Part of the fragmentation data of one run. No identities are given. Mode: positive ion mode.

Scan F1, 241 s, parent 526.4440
peaks <- data.frame(Mz = c(88.1132, 327.1983, 509.4012, 509.4630, 491.4443, 341.1812, 413.2679, 375.2542, 508.3439, 473.4204, 177.1105, 473.4377, 473.4639, 102.1281, 509.3634, 133.0842, 89.0571, 509.3340),
  ab = c(100, 55, 43, 33, 29, 27, 26, 25, 16, 14, 14, 13, 12, 11, 11, 11, 10, 9))

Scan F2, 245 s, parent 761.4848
peaks <- data.frame(Mz = c(761.4827, 219.1741, 744.4568, 179.1061, 688.3955),
  ab = c(100, 86, 11, 5, 4))

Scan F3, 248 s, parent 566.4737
peaks <- data.frame(Mz = c(369.3502, 566.4715, 88.1130, 147.1170),
  ab = c(100, 76, 16, 2))

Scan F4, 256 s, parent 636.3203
peaks <- data.frame(Mz = c(619.2917, 636.3220, 589.2823, 563.2297),
  ab = c(100, 15, 10, 3))

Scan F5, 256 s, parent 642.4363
peaks <- data.frame(Mz = c(642.4304, 625.4148, 491.3366, 357.2623, 473.3304, 211.2043, 119.0858, 491.3177, 252.1465, 607.4013, 473.3122, 606.4551, 252.1716, 625.3631, 413.2655, 129.0537, 414.2712, 369.2219),
  ab = c(100, 67, 53, 46, 17, 16, 14, 9, 8, 5, 4, 3, 3, 3, 2, 2, 2, 2))

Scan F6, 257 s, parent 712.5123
peaks <- data.frame(Mz = c(712.5136, 88.1144, 695.3730, 653.3275, 695.4626, 414.2844, 322.1862, 415.2519, 695.3903, 533.2766, 639.3068, 119.0908, 322.2368, 710.2418, 695.4254, 695.5103, 668.4465, 639.3371),
  ab = c(100, 10, 8, 4, 4, 4, 3, 3, 3, 2, 2, 2, 1, 1, 1, 1, 1, 1))

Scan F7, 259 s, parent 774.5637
peaks <- data.frame(Mz = c(774.5604, 756.5531, 184.0728),
  ab = c(100, 76, 20))

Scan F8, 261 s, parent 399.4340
peaks <- data.frame(Mz = c(88.1132, 399.4309, 299.1613, 199.0724, 381.3113, 312.1952, 312.3230, 101.0958, 382.3690, 57.0725, 59.0631, 173.0948),
  ab = c(100, 39, 38, 22, 7, 4, 4, 3, 3, 3, 2, 2))

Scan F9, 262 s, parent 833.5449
peaks <- data.frame(Mz = c(833.5391, 704.3869, 219.1733, 760.4462, 816.5133, 686.3803, 524.2752, 542.2800, 362.1708, 413.2637, 648.3234, 486.2206, 163.1112, 742.4307, 468.2044, 592.2546, 598.3502, 798.5025),
  ab = c(100, 15, 13, 8, 7, 6, 5, 4, 3, 3, 3, 2, 2, 2, 2, 2, 1, 1))

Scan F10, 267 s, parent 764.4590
peaks <- data.frame(Mz = c(764.4544, 427.2806, 579.5353, 679.5339, 617.1787, 762.0386, 665.3365, 704.3777, 413.2645, 328.0862, 360.3254, 620.4669, 531.2766, 219.1738, 427.2311, 415.2699, 427.4562, 338.3409),
  ab = c(100, 12, 9, 4, 3, 3, 2, 2, 2, 2, 2, 1, 1, 1, 1, 1, 1, 1))

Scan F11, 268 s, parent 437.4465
peaks <- data.frame(Mz = c(100.1133, 437.4437, 88.1143, 392.2892, 149.0240, 377.2932, 150.0262, 83.0884, 419.3982, 376.2869, 280.1652, 391.2908, 279.1642, 350.3311, 420.3063, 375.2759),
  ab = c(100, 98, 36, 27, 16, 16, 9, 6, 6, 6, 5, 3, 3, 2, 2, 2))

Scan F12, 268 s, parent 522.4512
peaks <- data.frame(Mz = c(88.1135, 416.2818, 132.1366, 361.3326, 360.3166, 435.2730, 462.3126, 184.0665, 115.0875, 419.3693, 505.3065, 137.1317, 445.1154, 433.0580, 462.2814, 419.3967, 338.3435, 112.0731),
  ab = c(100, 60, 47, 31, 29, 23, 13, 13, 11, 11, 11, 9, 7, 7, 6, 5, 5, 5))

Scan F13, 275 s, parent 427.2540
peaks <- data.frame(Mz = c(427.2518, 179.0014, 88.1139, 247.0626, 164.9838, 261.0846, 329.1400, 102.1283, 386.2897, 194.9979, 165.0864, 59.0632, 157.0798, 409.4027),
  ab = c(100, 15, 14, 12, 12, 4, 2, 2, 2, 2, 1, 1, 1, 1))

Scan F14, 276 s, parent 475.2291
peaks <- data.frame(Mz = c(419.1637, 475.2265, 418.1596, 417.1562, 147.0200, 363.0997, 362.0963, 335.1779, 148.0242, 361.1006, 147.1165, 307.0382, 419.2556),
  ab = c(100, 70, 26, 9, 7, 6, 4, 3, 3, 3, 2, 2, 2))

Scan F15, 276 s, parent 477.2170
peaks <- data.frame(Mz = c(417.1581, 335.1766, 361.0951, 279.1138, 271.2047, 223.0504, 305.0325, 215.1415, 477.2159, 243.1741, 213.1620, 159.0795, 193.0405, 205.0415),
  ab = c(100, 57, 38, 30, 19, 16, 16, 12, 8, 4, 4, 3, 2, 2))

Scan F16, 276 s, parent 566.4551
peaks <- data.frame(Mz = c(566.4510, 510.1909, 104.1080, 454.1225, 414.3273, 223.0479, 509.1826, 453.1210, 224.0519, 279.1158, 272.2089, 184.0743, 548.4928, 336.1804, 413.3259, 431.3308, 509.1608, 432.3329),
  ab = c(100, 16, 4, 3, 3, 3, 2, 2, 2, 2, 2, 2, 2, 1, 1, 1, 1, 1))

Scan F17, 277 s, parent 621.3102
peaks <- data.frame(Mz = c(621.3063, 509.1830, 565.2454, 453.1212, 335.1769, 279.1145, 223.0514, 271.2049, 433.1535, 397.0594, 215.1427, 241.0623, 297.1246, 243.1741, 241.1942, 619.3259, 213.1628, 159.0796),
  ab = c(100, 58, 42, 20, 15, 13, 12, 10, 5, 4, 4, 2, 2, 2, 2, 2, 2, 1))

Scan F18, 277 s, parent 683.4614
peaks <- data.frame(Mz = c(623.3153, 622.3117, 567.2513, 511.1882, 510.1866, 566.2502, 624.4290, 621.3073, 454.1263, 509.1842, 500.4416, 455.1305),
  ab = c(100, 18, 16, 14, 10, 6, 5, 4, 3, 3, 3, 2))

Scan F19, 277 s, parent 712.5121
peaks <- data.frame(Mz = c(621.3091, 712.5204, 694.3605, 88.1134, 644.2930, 643.2911, 89.1157, 509.1772, 694.3851, 621.3401, 668.3288, 453.1151, 565.2459, 694.3235, 74.0645, 90.1143),
  ab = c(100, 92, 41, 39, 31, 29, 26, 20, 18, 14, 13, 7, 6, 4, 4, 3))

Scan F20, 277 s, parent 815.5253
peaks <- data.frame(Mz = c(815.5291, 643.2891, 219.1762, 719.2974, 195.1490, 334.1800, 643.3127, 735.5938, 798.5203, 194.0933, 644.2872, 770.4913, 362.1634, 195.1168, 194.1226, 695.2170, 627.3360, 195.0615),
  ab = c(100, 41, 36, 11, 10, 9, 8, 7, 7, 6, 5, 5, 4, 3, 3, 3, 3, 2))

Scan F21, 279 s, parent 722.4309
peaks <- data.frame(Mz = c(722.4249, 621.3090, 102.1287, 509.1848, 565.2466, 60.0838),
  ab = c(100, 76, 56, 5, 4, 2))

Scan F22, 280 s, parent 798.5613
peaks <- data.frame(Mz = c(798.5573, 780.5457, 184.0728, 391.2870),
  ab = c(100, 72, 20, 2))

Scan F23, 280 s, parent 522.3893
peaks <- data.frame(Mz = c(522.3918, 350.3786, 504.3776, 368.3878, 448.3537, 323.2412, 479.3438, 439.2565, 505.4427, 123.1151, 184.0801, 357.0763, 350.4107, 337.2550),
  ab = c(100, 25, 13, 11, 3, 2, 1, 1, 1, 1, 1, 1, 1, 1))

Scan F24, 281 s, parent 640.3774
peaks <- data.frame(Mz = c(623.3138, 567.2522, 511.1896, 510.1873, 566.2497, 455.1279, 622.3135, 454.1253, 336.1807, 337.1835, 280.1176, 509.1847, 223.0515, 335.1772, 272.2091, 279.1136, 224.0549, 281.1205),
  ab = c(100, 32, 27, 19, 11, 8, 7, 7, 6, 5, 4, 4, 4, 4, 4, 3, 3, 3))

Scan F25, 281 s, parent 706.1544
peaks <- data.frame(Mz = c(646.3018, 621.3182, 509.1896, 689.5737, 433.0665, 414.2917, 645.2988, 623.3087, 510.1992, 84.0806, 644.3132, 622.2961, 566.2292, 86.0979, 509.1589, 453.1312, 373.1051, 86.0698),
  ab = c(100, 47, 32, 15, 12, 11, 11, 11, 10, 8, 7, 7, 7, 6, 6, 6, 5, 4))

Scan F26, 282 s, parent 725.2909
peaks <- data.frame(Mz = c(643.2919, 725.2841, 684.2343, 102.1284, 624.3204, 623.3165, 103.1317, 683.2273),
  ab = c(100, 59, 32, 9, 9, 5, 4, 2))

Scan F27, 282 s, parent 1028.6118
peaks <- data.frame(Mz = c(621.3097, 638.3351, 1028.6099, 565.2480, 509.1844, 391.2840),
  ab = c(100, 35, 13, 8, 5, 2))

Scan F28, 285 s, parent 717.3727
peaks <- data.frame(Mz = c(717.3790, 97.0773, 184.0732, 685.2266, 643.2986, 644.2863, 621.3157, 683.2322, 708.4246, 700.3694, 659.2681, 327.2517, 699.2228, 684.2448, 657.1627, 610.2709),
  ab = c(100, 27, 5, 2, 2, 1, 1, 1, 1, 1, 1, 1, 1, 1, 1, 1))

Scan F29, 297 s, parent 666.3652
peaks <- data.frame(Mz = c(666.3661, 621.3063, 509.1815, 565.2427, 369.3502, 271.2124, 279.1284, 515.3834, 453.1200),
  ab = c(100, 71, 14, 5, 2, 2, 2, 2, 2))

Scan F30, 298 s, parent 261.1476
peaks <- data.frame(Mz = c(98.9754, 159.0337, 160.0375, 99.9802, 141.0093, 159.9970, 201.0618, 140.0015, 244.1393, 158.9965, 219.1229, 220.0651, 178.0633, 191.0804, 157.0218, 138.1067, 174.1304, 102.1278),
  ab = c(100, 50, 41, 35, 28, 20, 20, 19, 17, 15, 13, 9, 9, 7, 6, 6, 5, 5))

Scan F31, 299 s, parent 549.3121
peaks <- data.frame(Mz = c(549.3154, 489.2513, 493.2492, 437.1898, 317.1066, 489.3459, 381.1234, 377.1290, 335.1080, 265.0007, 325.0698, 490.2489, 204.9773, 160.9923, 532.2792, 532.3085, 531.4776, 514.4276),
  ab = c(100, 32, 21, 15, 12, 7, 7, 5, 4, 4, 4, 4, 4, 3, 2, 2, 2, 2))

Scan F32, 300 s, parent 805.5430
peaks <- data.frame(Mz = c(805.5460, 414.2717, 413.2678, 415.2715, 770.5042, 788.5382, 697.5314, 788.5148, 788.4944, 570.3566, 698.5321, 787.5842, 552.3426, 617.3927, 746.4853, 745.4644, 701.3920, 702.3903),
  ab = c(100, 51, 33, 30, 12, 7, 6, 5, 5, 5, 3, 3, 3, 2, 2, 2, 2, 2))

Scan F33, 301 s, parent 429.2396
peaks <- data.frame(Mz = c(429.2387, 165.0912, 205.1192, 88.1149, 89.1166, 187.0787, 149.0972),
  ab = c(100, 47, 3, 3, 3, 2, 1))

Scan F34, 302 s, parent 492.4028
peaks <- data.frame(Mz = c(102.1291, 492.3997, 475.2992, 363.1739, 419.2341, 101.1137, 59.0630, 100.1142, 307.1055, 60.0839, 391.2879),
  ab = c(100, 89, 11, 7, 3, 3, 3, 2, 2, 2, 2))

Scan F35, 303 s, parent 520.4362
peaks <- data.frame(Mz = c(520.4353, 88.1133, 503.3402, 391.2103, 386.3079, 503.2946, 503.3157, 385.2802, 102.1283, 502.3515, 102.1404, 239.2304),
  ab = c(100, 86, 9, 5, 4, 4, 4, 3, 3, 3, 2, 2))

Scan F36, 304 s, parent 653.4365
peaks <- data.frame(Mz = c(653.4410, 119.0860, 636.3260, 636.5551, 501.3690, 385.2798, 580.2662, 524.2014, 580.3104, 579.2534, 105.0755, 519.3615, 515.3317, 593.2886, 133.0675, 526.4702, 239.2356, 593.3109),
  ab = c(100, 28, 23, 10, 6, 5, 4, 3, 3, 3, 2, 2, 2, 1, 1, 1, 1, 1))

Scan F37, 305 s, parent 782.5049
peaks <- data.frame(Mz = c(782.4982, 697.5214, 638.4508, 514.4602, 720.5158, 184.0728, 617.4058, 764.5578),
  ab = c(100, 67, 22, 10, 4, 3, 3, 2))

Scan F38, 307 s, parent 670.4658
peaks <- data.frame(Mz = c(653.4593, 670.4660, 519.3696, 385.2944, 119.0860, 501.3600, 239.2340, 135.0821, 653.3784, 280.1791, 625.4011, 635.5195, 373.3487),
  ab = c(100, 38, 28, 20, 12, 11, 9, 4, 3, 3, 3, 2, 2))

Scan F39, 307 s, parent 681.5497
peaks <- data.frame(Mz = c(621.3098, 509.1862, 565.2537, 622.4793, 184.0720, 335.1750, 639.3232, 453.1214, 622.3099, 498.4800, 186.0776, 185.0754, 59.0630, 664.4593, 271.1964, 413.2590, 498.5073, 291.1871),
  ab = c(100, 25, 21, 16, 8, 7, 7, 7, 5, 5, 5, 5, 4, 4, 4, 3, 2, 2))

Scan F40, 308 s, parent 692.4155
peaks <- data.frame(Mz = c(692.4251, 88.1137, 414.2771, 413.2672, 595.2413, 632.1899, 385.2645, 302.0690, 301.1358, 675.4296, 675.4993, 661.1926, 632.2503, 607.4208, 674.3912, 629.5507, 581.2102, 577.5140),
  ab = c(100, 27, 6, 6, 6, 4, 4, 3, 3, 3, 3, 3, 3, 2, 2, 2, 2, 2))

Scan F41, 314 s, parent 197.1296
peaks <- data.frame(Mz = c(197.1286, 155.0814, 113.0359, 155.9821, 155.0490, 155.1191, 141.0906, 137.1037, 113.0284, 113.9528, 138.0985, 137.9111, 154.9748, 112.0497, 113.0689, 152.9245, 138.1101, 58.0678),
  ab = c(100, 36, 27, 10, 8, 8, 7, 7, 7, 6, 6, 6, 5, 5, 4, 3, 3, 2))

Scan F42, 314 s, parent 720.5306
peaks <- data.frame(Mz = c(720.5297, 621.3420, 518.4897, 500.4796, 184.0739, 690.9861, 691.4954, 185.0734, 558.5038, 461.7868, 391.2849, 100.1127, 262.2495, 519.4995, 313.1476, 718.7358, 313.1389, 680.4267),
  ab = c(100, 8, 5, 5, 5, 4, 1, 1, 1, 1, 1, 1, 1, 1, 1, 1, 1, 1))

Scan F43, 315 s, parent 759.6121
peaks <- data.frame(Mz = c(701.5568, 184.0731),
  ab = c(100, 22))

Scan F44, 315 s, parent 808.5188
peaks <- data.frame(Mz = c(808.5184, 723.5381, 664.4665, 540.4731, 663.4694, 184.0718, 662.4746, 746.5135, 643.4310, 726.5380),
  ab = c(100, 68, 15, 7, 6, 4, 3, 3, 2, 2))

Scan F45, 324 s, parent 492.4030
peaks <- data.frame(Mz = c(102.1289, 492.4034, 429.3673, 363.1725, 475.2919, 419.2359, 447.3466, 60.0841, 100.1128, 307.1098),
  ab = c(100, 64, 7, 6, 6, 4, 3, 2, 2, 2))

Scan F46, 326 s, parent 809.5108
peaks <- data.frame(Mz = c(711.5263, 711.5527, 724.5375, 727.5128, 184.0716, 652.4839, 749.5545, 623.4996, 792.5027, 528.4752, 727.5347, 750.5269, 650.4795, 804.5363, 537.3304, 749.5912, 750.4930, 679.4602),
  ab = c(100, 85, 66, 47, 44, 43, 41, 37, 31, 30, 25, 19, 18, 16, 16, 16, 13, 12))

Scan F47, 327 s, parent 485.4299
peaks <- data.frame(Mz = c(485.4292, 59.0623, 265.2749, 467.4585),
  ab = c(100, 28, 3, 1))

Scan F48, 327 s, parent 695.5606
peaks <- data.frame(Mz = c(580.5374, 636.4941, 512.5013, 482.4854, 488.4765, 693.3488, 305.1738, 594.4760),
  ab = c(100, 92, 46, 12, 6, 4, 4, 4))

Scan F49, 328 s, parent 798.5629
peaks <- data.frame(Mz = c(798.5583, 391.2847, 149.0234, 279.1587, 184.0734, 167.0346, 408.3101, 713.5475, 261.1494, 776.5303, 113.1336, 739.4842),
  ab = c(100, 92, 13, 7, 7, 4, 4, 4, 3, 3, 2, 2))

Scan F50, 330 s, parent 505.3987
peaks <- data.frame(Mz = c(505.4011, 59.0625, 371.3115, 115.0881, 445.3622, 167.0338, 470.3432),
  ab = c(100, 33, 7, 2, 2, 2, 1))

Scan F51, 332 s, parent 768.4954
peaks <- data.frame(Mz = c(184.0735, 709.4149, 162.9539, 585.4225, 766.0229),
  ab = c(100, 86, 7, 4, 4))

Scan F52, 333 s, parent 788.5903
peaks <- data.frame(Mz = c(730.5369, 788.5837, 184.0739),
  ab = c(100, 69, 14))

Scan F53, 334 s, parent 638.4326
peaks <- data.frame(Mz = c(638.4316, 621.3095, 88.1138, 509.1837, 565.2482, 453.1210, 335.1774, 279.1163, 223.0526, 271.2057),
  ab = c(100, 36, 29, 7, 6, 2, 2, 1, 1, 1))

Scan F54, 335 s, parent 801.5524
peaks <- data.frame(Mz = c(219.1739, 801.5485, 784.5223, 728.4620, 203.1431, 220.1441, 798.9878, 672.3986, 566.3582, 616.3372, 220.0280, 219.7938),
  ab = c(100, 55, 42, 12, 8, 5, 3, 3, 3, 3, 2, 2))

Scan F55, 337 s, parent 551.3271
peaks <- data.frame(Mz = c(551.3256, 439.2006, 495.2622, 383.1379, 327.0771),
  ab = c(100, 66, 45, 21, 13))

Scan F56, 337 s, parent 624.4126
peaks <- data.frame(Mz = c(624.4128, 473.3660, 607.4167, 133.0679, 551.3272, 74.0989, 589.5040, 119.0847, 607.4495, 455.3597, 589.5520, 231.2080, 455.3402, 88.1107),
  ab = c(100, 31, 13, 12, 10, 8, 6, 6, 4, 4, 2, 2, 2, 2))

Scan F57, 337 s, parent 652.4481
peaks <- data.frame(Mz = c(652.4461, 102.1286, 635.3676, 617.5052, 599.5131, 551.3260, 337.2638, 262.1203, 261.2219, 617.5429, 599.5908, 262.1580, 635.3404, 599.4647, 133.0844, 525.4589, 439.1939),
  ab = c(100, 34, 14, 8, 5, 4, 3, 2, 2, 2, 2, 1, 1, 1, 1, 1, 1))

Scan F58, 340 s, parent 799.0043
peaks <- data.frame(Mz = c(391.2826, 184.0690, 149.0248, 279.1558, 778.5451, 714.5743),
  ab = c(100, 24, 22, 5, 5, 4))

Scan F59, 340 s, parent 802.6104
peaks <- data.frame(Mz = c(219.1739, 220.1770, 785.5270, 729.4646, 203.1432, 743.4620, 619.4693, 799.9865, 204.1465, 673.4023),
  ab = c(100, 70, 50, 11, 5, 5, 5, 3, 2, 2))

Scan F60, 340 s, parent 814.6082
peaks <- data.frame(Mz = c(756.5521, 184.0734, 755.4583, 631.4665),
  ab = c(100, 11, 8, 6))

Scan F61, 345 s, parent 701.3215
peaks <- data.frame(Mz = c(184.0728, 699.3074, 684.4576, 695.5233, 683.5534, 86.1011),
  ab = c(100, 10, 10, 6, 6, 2))

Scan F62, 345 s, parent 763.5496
peaks <- data.frame(Mz = c(705.5771, 763.5487, 184.0726, 704.5754, 725.5535, 185.0755, 733.5391, 703.5729, 666.4797, 622.4924, 186.0758, 542.4870),
  ab = c(100, 21, 19, 14, 9, 5, 5, 4, 4, 3, 2, 2))

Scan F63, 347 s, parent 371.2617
peaks <- data.frame(Mz = c(371.2650, 362.2571, 162.9472, 264.2680, 362.7604, 222.0236, 118.9194, 129.0527, 136.9349, 86.0988, 180.9609, 354.3708, 184.0737, 353.2570, 93.0707, 264.3018, 244.1335, 240.0342),
  ab = c(100, 29, 25, 12, 6, 6, 3, 2, 2, 2, 2, 2, 1, 1, 1, 1, 1, 1))

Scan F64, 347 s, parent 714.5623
peaks <- data.frame(Mz = c(703.5745, 666.4828, 184.0732, 714.5522, 542.4895, 704.5762, 573.4883, 667.4813),
  ab = c(100, 37, 33, 28, 18, 11, 9, 3))

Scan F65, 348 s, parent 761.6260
peaks <- data.frame(Mz = c(703.5745, 184.0734, 761.6254),
  ab = c(100, 24, 17))

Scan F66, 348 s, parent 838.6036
peaks <- data.frame(Mz = c(780.5517, 838.6044, 184.0734),
  ab = c(100, 27, 10))

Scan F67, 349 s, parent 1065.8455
peaks <- data.frame(Mz = c(703.5740, 725.5571, 1065.8448, 184.0728, 666.4835, 704.5797, 542.4905, 726.5471),
  ab = c(100, 58, 38, 13, 9, 4, 3, 2))

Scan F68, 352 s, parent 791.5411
peaks <- data.frame(Mz = c(791.5475, 782.5656, 783.5713, 778.5316, 184.0732, 732.4681, 608.4699, 704.5802, 719.4609, 595.4700, 733.5468, 745.4778, 621.4846, 650.5168, 709.5748, 607.4658, 779.5358, 146.9821),
  ab = c(100, 32, 30, 21, 13, 5, 5, 4, 4, 3, 3, 3, 3, 1, 1, 1, 1, 1))

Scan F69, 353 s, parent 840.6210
peaks <- data.frame(Mz = c(782.5681, 840.6170, 184.0732),
  ab = c(100, 29, 10))

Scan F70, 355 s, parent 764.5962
peaks <- data.frame(Mz = c(623.5024, 184.0729, 706.5364, 337.2735, 751.5726, 725.5593, 579.5291),
  ab = c(100, 37, 13, 8, 7, 2, 2))

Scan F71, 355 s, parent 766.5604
peaks <- data.frame(Mz = c(577.5180, 707.4614, 583.4707, 625.5101, 184.0737, 561.4875, 749.5320, 146.9819, 624.5062),
  ab = c(100, 77, 56, 30, 21, 15, 10, 7, 4))

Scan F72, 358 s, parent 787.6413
peaks <- data.frame(Mz = c(729.5867, 184.0733, 727.5699, 646.4863, 770.5533, 728.4802, 478.3274),
  ab = c(100, 25, 4, 4, 3, 3, 2))

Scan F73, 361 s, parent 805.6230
peaks <- data.frame(Mz = c(805.6142, 184.0726, 746.4786, 782.5659, 622.4880, 414.2654, 732.5675, 415.2749, 783.5676, 413.2658, 745.4713, 621.4853, 803.0552, 732.5311, 645.4940, 743.5306, 803.9892),
  ab = c(100, 19, 5, 5, 3, 2, 2, 2, 2, 1, 1, 1, 1, 1, 1, 1, 1))

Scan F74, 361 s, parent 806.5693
peaks <- data.frame(Mz = c(806.5651, 184.0716, 803.9951, 124.9994, 184.8572, 496.3381, 185.0641, 185.1671, 86.0972, 550.3280, 184.9661, 623.5006, 478.3265),
  ab = c(100, 22, 6, 2, 2, 2, 1, 1, 1, 1, 1, 1, 1))

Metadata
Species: Homo sapiens
Treatment: peak exercise
Method: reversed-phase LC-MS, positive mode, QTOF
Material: plasma
Clinical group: scleroderma, high risk, normal pulmonary pressures
Dataset: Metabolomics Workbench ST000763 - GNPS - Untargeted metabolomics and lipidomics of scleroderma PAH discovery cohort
